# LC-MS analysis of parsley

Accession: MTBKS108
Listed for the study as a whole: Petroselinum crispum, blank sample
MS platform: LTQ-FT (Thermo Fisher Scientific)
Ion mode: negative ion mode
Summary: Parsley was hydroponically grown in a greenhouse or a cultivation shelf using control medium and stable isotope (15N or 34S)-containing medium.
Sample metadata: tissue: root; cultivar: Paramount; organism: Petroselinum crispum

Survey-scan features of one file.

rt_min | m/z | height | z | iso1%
40.98 | 571.2035 | 1.8e4 | 1 | 32
40.98 | 615.2293 | 1.7e4 | 1 | 30
40.98 | 477.1978 | 1.6e4 | 1 | 23
40.98 | 581.1876 | 1.6e4 | 1 | 28
41.02 | 623.1979 | 6.2e4 | 1 | 31
41.05 | 517.1565 | 3.3e4 | 1 | 25
41.05 | 761.2660 | 1.6e4 | 1 | 40
41.05 | 697.2348 | 1.4e4 | 1 | 41
41.05 | 365.1077 | 1.4e4 | - | -
41.08 | 511.1459 | 4.6e4 | 1 | 22
41.08 | 525.2193 | 3.5e4 | 1 | 21
41.08 | 513.1614 | 2.0e4 | 1 | 26
41.08 | 391.1610 | 1.8e4 | - | -
41.08 | 617.2089 | 1.7e4 | 1 | 44
41.12 | 639.2505 | 5.7e4 | 1 | 31
41.12 | 973.3782 | 2.5e4 | 1 | 49
41.12 | 811.2880 | 2.4e4 | 1 | 41
41.12 | 883.2521 | 2.4e4 | 1 | 45
41.12 | 685.2345 | 1.6e4 | 1 | 25
41.12 | 588.1937 | 1.3e4 | - | -
41.16 | 1045.3423 | 2.0e4 | 1 | 60
41.16 | 596.1836 | 1.8e4 | - | -
41.16 | 489.0874 | 1.5e4 | - | -
41.16 | 851.3201 | 1.3e4 | 1 | 49
41.16 | 717.2612 | 1.3e4 | - | -
41.19 | 533.1878 | 7.0e4 | 1 | 30
41.19 | 1067.3844 | 4.2e4 | 1 | 51
41.19 | 629.2088 | 3.4e4 | 1 | 29
41.19 | 662.2302 | 3.1e4 | 1 | 20
41.19 | 667.2091 | 2.2e4 | 1 | 22
41.19 | 886.2996 | 2.0e4 | 1 | 43
41.19 | 569.1647 | 1.6e4 | - | -
41.23 | 389.1818 | 5.4e4 | 1 | 17
41.23 | 761.2875 | 3.7e4 | 1 | 34
41.23 | 923.3774 | 2.7e4 | 1 | 47
41.23 | 553.1775 | 1.3e4 | 1 | 35
41.27 | 815.2617 | 3.4e4 | 1 | 37
41.27 | 724.2095 | 2.4e4 | 1 | 43
41.27 | 711.2143 | 1.7e4 | 1 | 39
41.27 | 863.2838 | 1.3e4 | 1 | 39
41.27 | 1005.2751 | 1.3e4 | 1 | 58
41.31 | 1099.3143 | 1.9e4 | 1 | 52
41.31 | 835.3255 | 1.8e4 | 1 | 40
41.34 | 837.3404 | 4.9e4 | 1 | 43
41.34 | 491.1770 | 2.6e4 | 1 | 28
41.34 | 603.1568 | 2.4e4 | 1 | 43
41.38 | 773.2143 | 6.4e4 | 1 | 38
41.38 | 861.2673 | 3.5e4 | 1 | 40
41.38 | 805.2924 | 3.4e4 | 1 | 43
41.38 | 833.3088 | 3.4e4 | 1 | 35
41.38 | 851.2621 | 2.6e4 | 1 | 39
41.38 | 549.2192 | 1.7e4 | - | -
41.38 | 727.2087 | 1.4e4 | 1 | 34
41.41 | 747.3083 | 2.4e4 | 1 | 41
41.41 | 465.2343 | 2.4e4 | 1 | 22
41.41 | 479.1032 | 2.1e4 | 1 | 21
41.41 | 567.2087 | 1.9e4 | 1 | 31
41.41 | 518.1671 | 1.4e4 | 1 | 39
41.45 | 743.2768 | 4.2e4 | 1 | 32
41.45 | 609.1461 | 3.3e4 | 1 | 27
41.45 | 461.2029 | 2.1e4 | 1 | 20
41.45 | 282.0700 | 1.7e4 | - | -
41.45 | 352.1038 | 1.3e4 | - | -
41.48 | 587.1619 | 3.1e4 | - | -
41.48 | 785.2507 | 2.6e4 | 1 | 38
41.48 | 552.1571 | 2.0e4 | - | -
41.48 | 431.1548 | 1.5e4 | - | -
41.48 | 623.1824 | 1.4e4 | - | -
41.48 | 575.2712 | 1.2e4 | 1 | 35
41.52 | 771.2350 | 7.1e4 | 1 | 36
41.52 | 933.2673 | 2.2e4 | 1 | 39
41.52 | 643.2605 | 2.1e4 | 1 | 27
41.55 | 575.2348 | 4.6e4 | 1 | 34
41.55 | 513.1614 | 2.7e4 | 1 | 32
41.55 | 819.2717 | 1.6e4 | 1 | 58
41.59 | 761.2298 | 6.1e4 | 1 | 43
41.59 | 563.1406 | 4.7e4 | 1 | 26
41.59 | 471.1871 | 3.3e4 | 1 | 20
41.59 | 753.2614 | 1.8e4 | 1 | 38
41.59 | 959.3194 | 1.6e4 | 1 | 46
41.62 | 645.0930 | 3.9e4 | 1 | 34
41.62 | 691.1512 | 2.4e4 | - | -
41.65 | 549.1252 | 5.5e4 | 1 | 28
41.65 | 775.2665 | 1.8e4 | - | -
41.65 | 365.0514 | 1.5e4 | 1 | 19
41.68 | 705.2036 | 5.9e4 | 1 | 34
41.68 | 403.1611 | 1.8e4 | 1 | 30
41.68 | 805.2562 | 1.5e4 | 1 | 43
41.68 | 819.2925 | 1.4e4 | 1 | 39
41.68 | 871.2877 | 1.3e4 | 1 | 44
41.72 | 423.1296 | 5.0e4 | 1 | 21
41.72 | 607.1670 | 3.9e4 | 1 | 26
41.72 | 503.1772 | 3.5e4 | 1 | 23
41.72 | 699.2506 | 1.5e4 | 1 | 34
41.72 | 773.2508 | 1.4e4 | 1 | 38
41.72 | 903.2571 | 1.2e4 | 1 | 34
41.76 | 419.1921 | 7.3e4 | - | -
41.76 | 1099.3316 | 6.1e4 | 1 | 61
41.76 | 585.1461 | 4.0e4 | 1 | 29
41.76 | 505.1928 | 3.6e4 | 1 | 19
41.76 | 938.4482 | 1.4e4 | - | -
41.76 | 849.3033 | 1.3e4 | 1 | 46
41.79 | 585.1825 | 5.5e4 | 1 | 29
41.79 | 841.3134 | 2.1e4 | 1 | 40
41.79 | 542.1880 | 1.7e4 | 1 | 23
41.79 | 595.1879 | 1.4e4 | - | -
41.87 | 353.0514 | 6.2e4 | 1 | 18
41.87 | 1107.3211 | 1.6e4 | 1 | 64
41.91 | 923.2833 | 3.3e4 | 1 | 37
41.91 | 373.1867 | 3.3e4 | 1 | 20
41.91 | 835.3604 | 3.0e4 | 1 | 40
41.91 | 737.2297 | 1.8e4 | - | -
41.91 | 1015.3676 | 1.5e4 | 1 | 58
41.91 | 679.1515 | 1.3e4 | 1 | 34
41.94 | 589.1772 | 7.2e4 | 1 | 25
41.94 | 613.2135 | 2.7e4 | 1 | 28
41.94 | 797.2510 | 1.8e4 | 1 | 35
41.94 | 889.3353 | 1.4e4 | 1 | 37
41.94 | 861.2829 | 1.3e4 | 1 | 50
41.98 | 659.2191 | 1.3e4 | - | -
41.98 | 181.0719 | 1.3e4 | - | -
42.01 | 567.1355 | 7.4e4 | 1 | 27
42.01 | 521.1302 | 5.5e4 | 1 | 28
42.01 | 595.1668 | 4.7e4 | 1 | 27
42.01 | 495.1507 | 2.1e4 | 1 | 27
42.01 | 921.2311 | 1.7e4 | 1 | 38
42.05 | 500.1776 | 1.8e4 | 1 | 32
42.05 | 741.3545 | 1.3e4 | 1 | 29
42.08 | 545.1514 | 6.4e4 | 1 | 25
42.08 | 583.2243 | 2.5e4 | 1 | 25
42.08 | 499.2397 | 1.6e4 | - | -
42.11 | 625.3070 | 2.3e4 | - | -
42.11 | 365.1355 | 1.5e4 | - | -
42.15 | 733.2918 | 6.7e4 | 1 | 33
42.15 | 653.1358 | 2.2e4 | 1 | 36
42.15 | 857.3668 | 1.7e4 | 1 | 42
42.19 | 409.1251 | 2.3e4 | 1 | 14
42.19 | 921.2669 | 1.6e4 | 1 | 47
42.19 | 629.2085 | 1.5e4 | - | -
42.23 | 387.1296 | 3.5e4 | 1 | 18
42.23 | 593.2087 | 3.5e4 | 1 | 23
42.23 | 665.2198 | 3.2e4 | 1 | 33
42.23 | 501.1615 | 2.2e4 | 1 | 28
42.23 | 341.1240 | 1.9e4 | 1 | 21
42.23 | 589.1199 | 1.8e4 | 1 | 40
42.26 | 479.2135 | 2.1e4 | 1 | 28
42.26 | 593.2815 | 1.8e4 | - | -
42.29 | 575.2347 | 3.0e4 | 1 | 29
42.29 | 641.1723 | 1.8e4 | 1 | 29
42.29 | 599.1982 | 1.8e4 | 1 | 30
42.29 | 345.1555 | 1.3e4 | - | -
42.33 | 423.0768 | 5.9e4 | 1 | 17
42.33 | 367.1034 | 4.9e4 | 1 | 17
42.33 | 585.1823 | 3.1e4 | - | -
42.37 | 695.2191 | 3.5e4 | 1 | 30
42.40 | 528.2300 | 2.6e4 | 1 | 22
42.40 | 671.2551 | 2.2e4 | 1 | 35
42.40 | 833.3449 | 1.8e4 | 1 | 34
42.40 | 987.2789 | 1.4e4 | - | -
42.44 | 465.2342 | 6.7e4 | 1 | 20
42.44 | 959.3769 | 2.9e4 | 1 | 53
42.44 | 594.2775 | 1.3e4 | 1 | 22
42.48 | 1049.3323 | 1.2e4 | 1 | 52
42.51 | 482.2873 | 3.5e4 | 1 | 31
42.51 | 683.2192 | 3.3e4 | 1 | 35
42.51 | 551.1772 | 3.2e4 | 1 | 25
42.55 | 479.1031 | 4.4e4 | 1 | 17
42.55 | 795.1990 | 3.9e4 | 1 | 38
42.55 | 547.2399 | 2.6e4 | 1 | 30
42.55 | 637.1776 | 2.3e4 | 1 | 33
42.61 | 547.2037 | 2.0e4 | - | -
42.65 | 1111.3160 | 2.4e4 | 1 | 43
42.65 | 181.0719 | 1.6e4 | - | -
42.65 | 705.2512 | 1.5e4 | 1 | 47
42.68 | 771.2353 | 1.3e4 | 1 | 26
42.71 | 535.1822 | 6.6e4 | 1 | 27
42.71 | 729.2606 | 2.3e4 | 1 | 30
42.71 | 549.1620 | 2.2e4 | 1 | 25
42.71 | 434.1738 | 2.1e4 | - | -
42.71 | 579.2084 | 1.4e4 | 1 | 29
42.71 | 347.1712 | 1.2e4 | - | -
42.75 | 975.3011 | 1.3e4 | 1 | 48
42.78 | 535.1673 | 4.9e4 | 1 | 28
42.78 | 693.2035 | 4.7e4 | 1 | 36
42.78 | 591.1932 | 4.5e4 | 1 | 24
42.78 | 489.1617 | 4.4e4 | 1 | 17
42.78 | 579.1360 | 1.8e4 | - | -
42.82 | 905.3103 | 6.1e4 | 1 | 47
42.82 | 953.3669 | 5.7e4 | 1 | 46
42.82 | 673.1630 | 1.7e4 | 1 | 34
42.82 | 761.2523 | 1.6e4 | 1 | 27
42.82 | 703.2249 | 1.5e4 | - | -
42.86 | 1109.3756 | 4.5e4 | 1 | 58
42.86 | 1027.4065 | 3.2e4 | 1 | 52
42.86 | 1063.3700 | 2.6e4 | 1 | 70
42.86 | 641.2089 | 2.5e4 | - | -
42.90 | 625.3082 | 7.0e4 | 1 | 27
42.90 | 341.1243 | 6.3e4 | 1 | 13
42.90 | 549.2561 | 3.4e4 | 1 | 34
42.90 | 945.3425 | 1.9e4 | 1 | 47
